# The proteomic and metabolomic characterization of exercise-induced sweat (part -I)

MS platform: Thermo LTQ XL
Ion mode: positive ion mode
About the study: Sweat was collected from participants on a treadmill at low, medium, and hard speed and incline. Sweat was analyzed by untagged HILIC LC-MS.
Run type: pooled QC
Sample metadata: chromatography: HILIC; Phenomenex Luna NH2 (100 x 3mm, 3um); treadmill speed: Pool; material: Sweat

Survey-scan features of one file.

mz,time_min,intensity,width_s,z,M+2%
347.181,0.60,1.5e5,1,-,-
251.185,0.60,6.2e6,2,1,-
273.167,0.60,2.2e6,1,1,-
296.243,0.60,2.4e5,2,-,-
268.212,0.61,1.0e6,2,-,-
240.144,0.61,1.6e5,1,-,-
215.125,0.62,2.2e5,2,-,-
358.243,0.62,2.8e5,1,-,-
314.217,0.62,2.2e5,2,-,-
402.268,0.62,1.9e5,1,-,-
321.130,0.65,2.4e5,1,-,-
388.253,0.65,6.4e6,1,1,-
344.227,0.65,5.8e6,1,1,-
432.280,0.65,5.2e6,1,1,-
476.305,0.65,3.7e6,1,1,-
520.331,0.65,2.3e6,1,1,-
305.157,0.65,1.3e6,1,-,-
423.274,0.65,9.9e5,1,2,-
300.201,0.65,8.1e6,1,1,-
256.175,0.65,7.0e6,1,1,-
239.149,0.65,6.7e6,1,1,-
261.131,0.65,3.3e6,1,1,-
283.175,0.65,2.5e6,1,1,-
445.287,0.65,8.4e5,1,2,-
467.300,0.65,7.7e5,1,2,-
284.331,0.65,6.1e5,1,-,-
327.201,0.65,5.9e5,1,-,-
277.105,0.65,5.2e5,1,-,-
489.313,0.65,4.6e5,1,-,-
328.229,0.65,3.5e5,1,-,-
401.262,0.65,3.4e5,1,-,-
437.237,0.65,2.7e5,1,-,-
186.870,0.65,2.1e5,2,-,-
533.339,0.65,2.1e5,1,-,-
233.078,0.65,1.6e5,1,-,-
212.149,0.66,2.8e6,2,1,-
217.104,0.66,2.0e6,2,-,-
284.207,0.66,1.3e6,3,-,-
195.122,0.66,6.3e6,3,1,-
230.248,0.66,7.2e5,1,-,-
272.258,0.66,5.2e5,1,-,-
130.159,0.66,1.2e6,1,-,-
168.123,0.66,1.7e5,2,-,-
267.194,0.67,7.9e5,1,-,-
151.096,0.67,1.6e5,3,-,-
206.139,0.68,9.7e5,3,-,-
240.180,0.68,7.7e5,3,-,-
328.233,0.68,2.4e5,2,-,-
107.967,0.69,1.6e5,2,-,-
451.213,0.75,2.1e5,6,-,-
186.864,0.75,1.7e5,2,-,-
139.050,0.79,1.9e7,3,1,-
121.039,0.79,1.6e6,3,-,-
161.032,0.79,3.6e5,3,-,-
407.190,0.80,1.7e5,1,-,-
495.238,0.80,1.6e5,3,-,-
100.112,0.82,4.9e5,24,-,-
116.070,0.84,1.7e5,13,-,-
74.060,0.84,1.6e5,26,-,-
319.136,0.86,5.5e5,4,-,-
261.130,0.86,1.5e5,2,-,-
409.152,0.88,2.6e5,6,-,-
427.157,0.88,1.8e5,4,-,-
65.019,0.88,3.5e5,5,-,-
105.042,0.89,2.5e6,5,-,-
230.248,0.89,2.9e5,3,-,-
64.016,0.89,1.4e7,5,-,-
102.066,0.89,2.4e5,4,-,-
79.990,0.90,1.3e6,6,-,-
78.066,0.90,5.6e5,4,-,-
61.039,0.90,7.0e6,5,1,-
121.072,0.90,4.0e5,4,-,-
272.258,0.92,2.0e5,3,-,-
186.881,0.93,1.5e5,2,-,-
267.194,0.94,6.3e5,3,1,-
186.873,0.98,1.5e5,1,-,-
263.110,1.01,4.1e5,4,-,-
87.092,1.02,1.5e5,1,-,-
102.127,1.04,2.1e5,6,-,-
235.119,1.09,8.8e5,5,-,-
344.297,1.09,1.4e5,2,-,-
163.123,1.09,4.9e5,4,-,-
139.050,1.10,3.4e7,4,1,-
343.295,1.11,5.9e5,9,-,-
178.143,1.13,1.2e6,2,-,-
136.048,1.13,1.9e5,2,-,-
227.125,1.14,4.0e5,2,-,-
114.066,1.15,2.1e6,3,-,-
74.060,1.15,1.6e5,3,-,-
344.297,1.16,1.5e5,1,-,-
118.086,1.17,4.0e5,6,-,-
90.055,1.18,2.9e5,4,-,-
116.070,1.19,2.4e5,21,-,-
212.149,1.19,1.5e5,2,-,-
186.876,1.19,1.5e5,1,-,-
132.138,1.21,1.9e5,3,-,-
74.096,1.21,2.3e6,4,-,-
104.107,1.28,1.3e7,2,1,-
134.117,1.33,2.3e6,2,1,-
301.284,1.37,1.9e5,4,-,-
